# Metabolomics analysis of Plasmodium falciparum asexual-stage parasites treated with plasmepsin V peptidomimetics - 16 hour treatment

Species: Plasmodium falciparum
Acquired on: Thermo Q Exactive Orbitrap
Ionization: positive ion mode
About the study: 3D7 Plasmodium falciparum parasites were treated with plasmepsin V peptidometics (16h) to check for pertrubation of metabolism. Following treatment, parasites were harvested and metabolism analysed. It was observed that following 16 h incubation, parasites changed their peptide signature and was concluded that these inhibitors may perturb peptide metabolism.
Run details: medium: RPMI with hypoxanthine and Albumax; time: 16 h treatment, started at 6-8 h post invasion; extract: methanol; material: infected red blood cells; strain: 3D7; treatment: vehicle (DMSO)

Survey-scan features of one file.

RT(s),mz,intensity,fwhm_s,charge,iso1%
223,950.799,8.4e5,10,-,-
223,648.626,6.8e5,6,1,43
223,663.451,5.9e5,8,1,55
223,617.509,4.7e5,6,1,41
225,680.474,9.4e5,8,1,54
225,751.544,7.4e5,22,-,-
225,764.520,7.3e5,16,1,52
226,830.564,8.1e5,14,1,40
226,951.802,4.7e5,9,-,-
227,766.528,2.1e6,22,-,-
227,752.557,2.0e6,19,1,48
227,794.602,1.0e6,15,1,46
227,832.581,1.0e6,15,1,66
227,796.616,6.9e5,16,-,-
227,816.642,5.6e5,7,-,-
227,87.735,5.1e5,6,-,-
228,788.612,2.0e7,22,-,-
228,810.597,1.1e7,18,1,48
228,808.582,9.8e6,17,1,48
228,783.570,8.7e6,22,-,-
228,785.586,7.9e6,18,-,-
228,806.566,4.8e6,19,-,-
228,836.611,2.8e6,12,1,44
228,834.598,2.4e6,17,1,46
228,774.598,2.3e6,22,-,-
228,768.547,1.6e6,18,1,51
228,87.400,1.4e6,19,-,-
228,429.372,9.2e5,14,1,33
228,778.575,8.6e5,14,1,63
228,776.551,7.5e5,14,-,-
228,90.066,5.6e5,10,-,-
229,786.597,2.7e7,21,1,46
229,780.548,4.5e6,28,-,-
229,740.519,2.3e6,21,1,53
229,750.540,1.3e6,18,-,-
229,742.532,1.1e6,27,1,42
229,716.517,1.0e6,17,1,43
229,87.511,6.7e5,6,-,-
229,796.585,5.4e5,15,-,-
229,89.842,5.3e5,11,-,-
229,746.611,4.9e5,6,-,-
230,804.548,1.1e6,18,1,50
230,724.524,8.4e5,16,1,47
230,795.615,4.7e5,7,-,-
231,789.617,9.1e6,20,1,26
231,807.570,2.4e6,18,-,-
231,718.534,2.1e6,27,1,47
231,87.624,1.0e6,22,-,-
231,768.593,6.9e5,7,-,-
231,760.582,6.6e7,25,1,45
231,758.567,3.7e7,25,1,46
231,782.566,1.8e7,25,-,-
231,784.581,1.7e7,22,-,-
231,734.567,1.1e7,30,1,42
231,733.555,1.5e6,26,-,-
231,775.603,1.1e6,23,-,-
231,86.952,9.6e5,25,-,-
231,87.176,9.0e5,19,-,-
231,744.593,7.6e5,19,-,-
231,738.502,7.3e5,20,-,-
232,756.550,2.5e6,28,1,50
232,781.551,2.1e6,28,-,-
232,772.578,1.3e6,18,1,50
232,706.536,1.0e6,20,1,44
232,744.549,9.8e5,23,1,52
232,351.751,5.7e5,8,-,-
233,763.596,2.7e6,28,1,18
233,748.580,6.5e5,28,-,-
233,649.909,5.0e5,3,-,-
234,767.531,9.0e5,21,-,-
234,656.306,5.6e5,4,-,-
235,732.551,3.2e6,27,-,-
235,746.560,1.7e6,29,-,-
235,651.412,7.3e5,12,-,-
236,785.651,8.8e5,47,-,-
236,700.440,8.2e5,24,-,-
236,641.104,7.4e5,21,-,-
237,671.422,5.2e5,4,-,-
237,656.078,4.8e5,5,-,-
238,811.668,1.6e6,37,-,-
238,731.605,8.9e5,43,-,-
238,675.979,7.2e5,6,-,-
238,666.197,6.1e5,16,-,-
238,666.419,5.9e5,9,-,-
238,279.158,5.2e5,21,-,-
238,736.086,5.0e5,6,-,-
238,623.492,4.9e5,16,-,-
239,813.682,5.9e6,53,1,53
239,267.171,2.2e6,18,-,-
239,670.866,1.1e6,14,-,-
239,675.757,9.8e5,18,-,-
239,652.411,8.5e5,4,-,-
239,719.895,7.8e5,19,-,-
239,689.233,7.7e5,17,-,-
239,747.568,7.5e5,23,-,-
239,734.347,6.2e5,6,3,150
239,651.522,5.7e5,9,-,-
240,684.831,8.8e5,7,-,-
240,705.331,8.5e5,9,-,-
240,720.546,7.7e5,30,-,-
240,623.293,7.5e5,6,-,-
240,641.204,6.8e5,8,-,-
240,644.405,6.7e5,10,-,-
240,664.416,6.6e5,24,-,-
240,796.626,6.3e5,8,-,-
241,632.398,1.2e6,10,-,-
241,654.012,1.2e6,12,-,-
241,685.030,1.0e6,18,-,-
241,715.114,8.5e5,7,-,-
241,698.238,7.5e5,18,-,-
241,661.306,6.8e5,16,-,-
241,689.331,6.7e5,7,-,-
241,720.005,6.7e5,7,-,-
241,693.634,6.2e5,15,-,-
241,656.190,5.9e5,16,3,119
241,623.193,5.6e5,16,-,-
241,711.344,5.2e5,14,-,-
241,650.109,5.2e5,17,-,-
241,754.137,5.2e5,10,-,-
242,636.502,1.4e6,6,-,-
242,641.002,1.1e6,10,2,50
242,658.414,1.1e6,18,-,-
242,787.666,9.5e5,64,-,-
242,627.696,8.8e5,14,-,-
242,651.299,8.5e5,17,-,-
242,695.658,8.1e5,15,-,-
242,627.896,7.9e5,23,-,-
242,690.434,7.8e5,16,-,-
242,812.674,7.4e5,31,-,-
242,700.215,7.3e5,8,-,-
242,675.924,6.2e5,5,-,-
242,644.498,6.2e5,18,-,-
242,698.137,6.2e5,21,-,-
242,663.315,5.9e5,11,-,-
242,724.674,5.7e5,21,3,99
242,741.338,4.8e5,5,-,-
242,651.634,4.8e5,12,-,-
242,680.427,1.0e6,7,-,-
242,654.312,9.8e5,14,-,-
242,645.207,9.2e5,24,2,73
242,632.000,8.5e5,7,-,-
242,724.898,7.9e5,7,-,-
242,671.525,7.8e5,19,-,-
242,667.621,7.4e5,17,-,-
242,663.219,6.9e5,4,-,-
242,702.940,6.0e5,12,-,-
242,780.111,5.9e5,14,-,-
242,744.469,5.9e5,6,-,-
242,695.767,5.0e5,18,-,-
242,729.903,4.9e5,9,-,-
242,695.213,4.7e5,6,3,157
243,649.709,1.3e6,20,-,-
243,690.547,1.3e6,14,-,-
243,685.653,1.1e6,18,-,-
243,658.715,1.1e6,10,-,-
243,632.303,1.0e6,24,-,-
243,667.220,8.8e5,6,2,83
243,632.202,8.7e5,9,-,-
243,734.792,8.7e5,9,-,-
243,653.912,8.6e5,16,-,-
243,627.797,7.8e5,14,-,-
243,661.082,7.8e5,12,-,-
243,693.734,7.6e5,9,-,-
243,645.107,7.1e5,17,-,-
243,746.966,6.6e5,15,-,-
243,614.588,6.4e5,10,-,-
243,719.449,6.3e5,7,-,-
243,627.497,6.1e5,20,2,115
243,618.891,6.0e5,23,-,-
243,780.235,5.9e5,14,-,-
243,640.313,5.5e5,14,-,-
243,620.391,5.5e5,6,-,-
243,710.443,5.5e5,8,-,-
243,714.892,5.3e5,10,-,-
243,660.971,5.2e5,16,-,-
243,735.832,5.2e5,6,-,-
243,752.468,5.2e5,14,-,-
243,824.262,4.8e5,8,-,-
243,710.224,4.8e5,12,-,-
243,618.791,4.7e5,6,-,-
243,749.468,4.6e5,15,-,-
244,623.395,8.8e5,6,-,-
244,700.329,8.3e5,16,-,-
244,671.722,8.2e5,14,-,-
244,702.551,7.4e5,22,-,-
244,654.511,7.2e5,12,-,-
244,640.704,6.8e5,13,-,-
244,754.248,6.8e5,9,-,-
244,640.494,6.5e5,16,-,-
244,698.336,6.4e5,19,-,-
244,818.509,5.7e5,12,-,-
244,785.740,5.0e5,11,-,-
245,705.220,1.4e6,4,-,-
245,640.903,1.1e6,10,2,92
245,671.821,1.1e6,16,-,-
245,640.806,1.0e6,14,-,-
245,666.086,8.8e5,18,-,-
245,695.325,8.6e5,13,-,-
245,680.980,7.9e5,11,-,-
245,672.122,7.7e5,14,-,-
